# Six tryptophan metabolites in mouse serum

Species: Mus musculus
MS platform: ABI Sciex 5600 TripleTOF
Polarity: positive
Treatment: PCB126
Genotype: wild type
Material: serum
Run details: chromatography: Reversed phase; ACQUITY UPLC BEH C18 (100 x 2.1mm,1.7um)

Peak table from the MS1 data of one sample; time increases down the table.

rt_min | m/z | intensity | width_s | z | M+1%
7.53 | 293.1385 | 3.6e2 | 14 | - | -
7.53 | 653.4474 | 3.3e2 | 19 | - | -
7.56 | 702.4968 | 4.3e2 | 26 | - | -
7.56 | 382.2796 | 2.8e2 | 40 | - | -
7.56 | 485.3548 | 2.8e2 | 59 | - | -
7.64 | 141.9582 | 1.5e3 | 183 | - | -
7.64 | 338.2228 | 3.4e2 | 26 | - | -
7.64 | 622.4237 | 3.3e2 | 26 | - | -
7.64 | 307.2121 | 2.3e2 | 17 | - | -
7.64 | 584.3718 | 2.2e2 | 14 | - | -
7.64 | 324.2377 | 1.8e2 | 14 | - | -
7.68 | 626.4180 | 9.7e2 | 19 | - | -
7.68 | 539.3779 | 6.1e2 | 264 | - | -
7.68 | 641.4097 | 5.2e2 | 21 | - | -
7.68 | 758.5331 | 5.0e2 | 24 | - | -
7.68 | 619.4037 | 4.7e2 | 33 | - | -
7.68 | 257.2467 | 4.5e2 | 29 | - | -
7.68 | 513.3523 | 3.7e2 | 55 | - | -
7.68 | 537.3622 | 3.7e2 | 21 | - | -
7.68 | 465.3060 | 3.5e2 | 62 | - | -
7.68 | 319.2133 | 3.3e2 | 59 | - | -
7.68 | 543.3956 | 3.1e2 | 29 | - | -
7.68 | 369.1973 | 2.9e2 | 14 | - | -
7.68 | 382.2437 | 2.5e2 | 12 | - | -
7.68 | 299.1850 | 1.9e2 | 19 | - | -
7.72 | 195.0996 | 1.5e3 | 12 | - | -
7.72 | 155.1068 | 5.8e2 | 24 | - | -
7.72 | 351.0180 | 2.4e2 | 14 | - | -
7.76 | 323.0587 | 1.9e3 | 14 | - | -
7.76 | 367.0236 | 1.8e3 | 12 | 1 | 21
7.76 | 418.0031 | 1.6e3 | 14 | 1 | 29
7.76 | 361.0060 | 1.4e3 | 14 | - | -
7.76 | 376.9775 | 9.3e2 | 12 | - | -
7.76 | 386.0548 | 8.9e2 | 14 | 1 | 35
7.76 | 179.1068 | 6.4e2 | 17 | - | -
7.76 | 245.1151 | 5.9e2 | 14 | - | -
7.76 | 345.0393 | 4.9e2 | 17 | - | -
7.76 | 221.1161 | 1.7e2 | 26 | - | -
7.80 | 163.0750 | 1.4e3 | 12 | - | -
7.80 | 459.0319 | 6.0e2 | 12 | - | -
7.80 | 402.0329 | 4.3e2 | 19 | - | -
7.80 | 461.0325 | 3.9e2 | 12 | - | -
7.84 | 311.1481 | 6.2e2 | 10 | - | -
7.84 | 683.4230 | 3.9e2 | 48 | - | -
7.84 | 772.5150 | 3.7e2 | 31 | - | -
7.84 | 427.0787 | 3.1e2 | 10 | - | -
7.84 | 595.3701 | 3.1e2 | 21 | - | -
7.88 | 592.3754 | 4.6e2 | 29 | - | -
7.88 | 774.5669 | 4.4e2 | 17 | - | -
7.88 | 239.1256 | 3.9e2 | 21 | - | -
7.88 | 286.1337 | 3.6e2 | 17 | - | -
7.88 | 377.2543 | 3.6e2 | 36 | - | -
7.88 | 397.1841 | 3.4e2 | 17 | - | -
7.88 | 461.2730 | 3.1e2 | 26 | - | -
7.88 | 115.9633 | 3.1e2 | 105 | - | -
7.88 | 455.3097 | 2.5e2 | 26 | - | -
7.88 | 479.2846 | 2.5e2 | 12 | - | -
7.88 | 235.1326 | 2.3e2 | 29 | - | -
7.88 | 183.0630 | 2.2e2 | 45 | - | -
7.88 | 281.1373 | 2.2e2 | 12 | - | -
7.88 | 510.3348 | 2.2e2 | 45 | - | -
7.92 | 329.1582 | 9.0e2 | 152 | - | -
7.92 | 55.0073 | 2.5e2 | 24 | - | -
7.92 | 239.0900 | 1.7e2 | 12 | - | -
7.96 | 161.0961 | 1.0e3 | 10 | - | -
7.96 | 721.4683 | 2.7e2 | 48 | - | -
8.00 | 707.4567 | 3.2e2 | 29 | - | -
8.00 | 555.3777 | 3.1e2 | 19 | - | -
8.00 | 393.2489 | 3.0e2 | 19 | - | -
8.00 | 585.4052 | 2.2e2 | 19 | - | -
8.00 | 194.1170 | 2.1e2 | 26 | - | -
8.00 | 371.3167 | 1.8e2 | 21 | - | -
8.00 | 84.9940 | 1.6e2 | 12 | - | -
8.00 | 297.1671 | 1.6e2 | 26 | - | -
8.04 | 122.9636 | 1.2e3 | 287 | - | -
8.04 | 521.3707 | 5.8e2 | 12 | - | -
8.04 | 556.3703 | 5.6e2 | 55 | - | -
8.04 | 687.4785 | 5.6e2 | 12 | - | -
8.04 | 448.2965 | 5.4e2 | 78 | - | -
8.04 | 582.3941 | 5.3e2 | 19 | - | -
8.04 | 697.4731 | 4.4e2 | 50 | - | -
8.04 | 223.0944 | 3.6e2 | 17 | - | -
8.04 | 490.3075 | 3.5e2 | 67 | - | -
8.04 | 155.1070 | 3.2e2 | 12 | - | -
8.04 | 460.2621 | 3.1e2 | 12 | - | -
8.04 | 657.4316 | 3.1e2 | 36 | - | -
8.04 | 294.1967 | 2.9e2 | 33 | - | -
8.04 | 715.4809 | 2.3e2 | 24 | - | -
8.08 | 236.1686 | 1.6e3 | 10 | - | -
8.08 | 672.4533 | 4.8e2 | 64 | - | -
8.08 | 523.3107 | 4.5e2 | 24 | - | -
8.08 | 482.3358 | 3.8e2 | 33 | - | -
8.08 | 110.0083 | 3.7e2 | 178 | - | -
8.08 | 423.2593 | 3.6e2 | 57 | - | -
8.08 | 640.4319 | 3.3e2 | 40 | - | -
8.08 | 545.3328 | 3.3e2 | 19 | - | -
8.08 | 625.3775 | 3.3e2 | 12 | - | -
8.08 | 241.8842 | 3.1e2 | 69 | - | -
8.08 | 357.1527 | 3.1e2 | 36 | - | -
8.08 | 279.0919 | 2.8e2 | 33 | - | -
8.08 | 333.1507 | 2.8e2 | 26 | - | -
8.08 | 527.3706 | 2.6e2 | 21 | - | -
8.08 | 659.4793 | 2.6e2 | 48 | - | -
8.08 | 300.1499 | 2.2e2 | 26 | - | -
8.08 | 587.4207 | 2.1e2 | 36 | - | -
8.08 | 137.0959 | 2.0e2 | 31 | - | -
8.12 | 195.0997 | 8.3e2 | 17 | - | -
8.12 | 267.1208 | 7.6e2 | 21 | - | -
8.12 | 233.0789 | 6.4e2 | 12 | - | -
8.12 | 109.1012 | 2.9e2 | 14 | - | -
8.12 | 61.0395 | 2.0e2 | 67 | - | -
8.16 | 237.1104 | 1.1e3 | 17 | - | -
8.16 | 197.1167 | 6.9e2 | 14 | - | -
8.16 | 435.2976 | 2.0e2 | 50 | - | -
8.20 | 202.2165 | 1.9e3 | 7 | - | -
8.20 | 283.1522 | 1.1e3 | 14 | - | -
8.20 | 133.9279 | 3.5e2 | 171 | - | -
8.20 | 142.9612 | 2.4e2 | 36 | - | -
8.24 | 586.4148 | 1.0e3 | 17 | - | -
8.24 | 585.4120 | 6.0e2 | 14 | - | -
8.24 | 299.1875 | 4.5e2 | 24 | - | -
8.24 | 365.2567 | 4.1e2 | 10 | - | -
8.24 | 330.1968 | 4.1e2 | 162 | - | -
8.24 | 279.0971 | 3.9e2 | 10 | - | -
8.24 | 622.4265 | 3.2e2 | 17 | - | -
8.24 | 251.1253 | 3.0e2 | 10 | - | -
8.24 | 116.0707 | 2.8e2 | 50 | - | -
8.24 | 195.9107 | 2.1e2 | 21 | - | -
8.24 | 77.9985 | 2.1e2 | 29 | - | -
8.24 | 303.8846 | 2.0e2 | 21 | - | -
8.24 | 85.9408 | 1.8e2 | 21 | - | -
8.24 | 131.9659 | 1.8e2 | 21 | - | -
8.24 | 128.9696 | 1.5e2 | 14 | - | -
8.32 | 373.1857 | 4.6e2 | 69 | - | -
8.40 | 157.1221 | 1.3e3 | 7 | - | -
8.40 | 197.1155 | 5.3e2 | 10 | - | -
8.40 | 429.2450 | 4.7e2 | 29 | - | -
8.40 | 498.3281 | 3.3e2 | 40 | - | -
8.40 | 410.2776 | 3.1e2 | 21 | - | -
8.40 | 555.3700 | 2.9e2 | 12 | - | -
8.40 | 449.3072 | 2.3e2 | 21 | - | -
8.40 | 215.0896 | 2.2e2 | 19 | - | -
8.40 | 253.1798 | 1.6e2 | 21 | - | -
8.44 | 468.3227 | 6.9e2 | 157 | - | -
8.44 | 305.1592 | 5.8e2 | 26 | - | -
8.44 | 286.1350 | 5.5e2 | 10 | - | -
8.44 | 287.1462 | 5.0e2 | 152 | - | -
8.44 | 258.1393 | 4.8e2 | 10 | - | -
8.44 | 616.4642 | 4.8e2 | 21 | - | -
8.44 | 449.2734 | 4.6e2 | 12 | - | -
8.44 | 653.4470 | 4.5e2 | 10 | - | -
8.44 | 354.2493 | 3.9e2 | 55 | - | -
8.44 | 531.3139 | 3.8e2 | 12 | - | -
8.44 | 258.8865 | 3.6e2 | 64 | - | -
8.44 | 598.4219 | 3.3e2 | 78 | - | -
8.44 | 67.0215 | 3.2e2 | 421 | - | -
8.44 | 299.1128 | 3.2e2 | 57 | - | -
8.44 | 231.1584 | 3.1e2 | 7 | - | -
8.44 | 130.1590 | 3.0e2 | 157 | - | -
8.44 | 543.3980 | 2.9e2 | 21 | - | -
8.44 | 221.1152 | 2.8e2 | 12 | - | -
8.44 | 149.0229 | 2.5e2 | 26 | - | -
8.44 | 239.0897 | 2.0e2 | 21 | - | -
8.44 | 155.0683 | 1.8e2 | 17 | - | -
8.44 | 137.9642 | 1.7e2 | 10 | - | -
8.44 | 154.9668 | 1.7e2 | 14 | - | -
8.48 | 222.1466 | 1.3e2 | 24 | - | -
8.52 | 342.0971 | 1.5e3 | 10 | - | -
8.52 | 211.1331 | 5.2e2 | 17 | - | -
8.55 | 285.1037 | 2.0e3 | 17 | - | -
8.55 | 291.1183 | 1.9e3 | 17 | - | -
8.55 | 121.1007 | 1.3e3 | 14 | - | -
8.55 | 302.0728 | 1.3e3 | 12 | - | -
8.55 | 292.2124 | 1.2e3 | 14 | - | -
8.55 | 561.3251 | 9.4e2 | 14 | - | -
8.55 | 203.1289 | 8.6e2 | 7 | - | -
8.55 | 267.1217 | 8.5e2 | 10 | - | -
8.55 | 579.4117 | 6.6e2 | 24 | - | -
8.55 | 305.0701 | 6.6e2 | 12 | - | -
8.55 | 716.5201 | 5.5e2 | 50 | - | -
8.55 | 337.0500 | 4.9e2 | 14 | - | -
8.55 | 691.4238 | 4.7e2 | 26 | - | -
8.55 | 525.3279 | 3.6e2 | 69 | - | -
8.55 | 639.3945 | 3.3e2 | 31 | - | -
8.55 | 672.4896 | 2.5e2 | 36 | - | -
8.55 | 664.4366 | 2.5e2 | 21 | - | -
8.55 | 140.9614 | 2.0e2 | 24 | - | -
8.59 | 531.2503 | 2.1e3 | 14 | - | -
8.59 | 567.3738 | 2.0e3 | 14 | - | -
8.59 | 343.1736 | 1.9e3 | 78 | - | -
8.59 | 505.3349 | 1.9e3 | 114 | - | -
8.59 | 540.3471 | 1.7e3 | 19 | - | -
8.59 | 727.4856 | 1.7e3 | 24 | 1 | 38
8.59 | 368.2702 | 1.5e3 | 12 | - | -
8.59 | 658.4788 | 1.4e3 | 10 | - | -
8.59 | 700.4487 | 1.2e3 | 14 | - | -
8.59 | 249.1104 | 1.1e3 | 17 | - | -
8.59 | 714.4745 | 1.1e3 | 24 | - | -
8.59 | 473.2736 | 1.1e3 | 10 | - | -
8.59 | 575.3392 | 9.3e2 | 10 | - | -
